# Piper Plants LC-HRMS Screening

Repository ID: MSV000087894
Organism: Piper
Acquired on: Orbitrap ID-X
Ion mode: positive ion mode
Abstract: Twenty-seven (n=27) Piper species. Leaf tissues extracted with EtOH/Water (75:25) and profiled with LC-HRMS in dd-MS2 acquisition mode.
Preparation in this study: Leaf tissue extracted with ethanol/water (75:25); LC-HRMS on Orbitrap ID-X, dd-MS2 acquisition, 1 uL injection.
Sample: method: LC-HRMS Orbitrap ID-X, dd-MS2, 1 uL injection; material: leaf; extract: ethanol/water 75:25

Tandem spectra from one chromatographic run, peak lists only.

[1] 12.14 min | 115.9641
58.0649/1.000
59.0728/0.625
95.0489/0.041

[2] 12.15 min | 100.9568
59.0606/1.000
60.0445/0.245

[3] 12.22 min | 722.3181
475.2183/0.075
476.2253/0.084
535.2419/0.331
575.2740/1.000
576.2825/0.134
603.2642/0.085
604.2703/0.071
635.2960/0.177
636.3042/0.250
661.3096/0.103

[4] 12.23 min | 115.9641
58.0649/1.000
59.0727/0.611

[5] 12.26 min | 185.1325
57.9350/0.293
58.9428/0.192
75.9456/0.307
84.9460/0.114
98.9617/1.000
99.9696/0.316
114.9568/0.111
116.9725/0.755
117.9803/0.370
126.9681/0.104

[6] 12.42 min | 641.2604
468.2480/0.090
492.2124/0.498
493.2570/0.158
502.2318/0.368
520.2431/0.234
537.2457/0.363
538.2537/0.265
540.2345/0.121
555.2559/1.000
582.2435/0.199

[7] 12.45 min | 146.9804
64.9271/1.000
105.9537/0.122
123.9643/0.060

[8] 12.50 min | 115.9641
58.0649/1.000
59.0727/0.641

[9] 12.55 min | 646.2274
497.2199/0.054
525.2123/1.000
527.1902/0.097
541.2061/0.047
543.2227/0.491
555.1872/0.113

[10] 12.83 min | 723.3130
459.2288/0.061
485.2447/0.237
486.2173/0.050
513.2414/0.047
515.2558/0.303
531.1528/0.048
531.2512/1.000
541.2349/0.069
559.2471/0.519
591.2734/0.255

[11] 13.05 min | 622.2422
169.8161/0.053
184.0735/0.087
434.2128/0.072
486.4438/0.048
489.1978/0.342
490.2027/0.091
516.2180/0.095
517.2274/1.000
535.2376/0.303
563.2299/0.126

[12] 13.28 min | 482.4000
89.0592/0.311
133.0852/0.132
209.0482/0.032
278.9967/0.029
482.3988/1.000
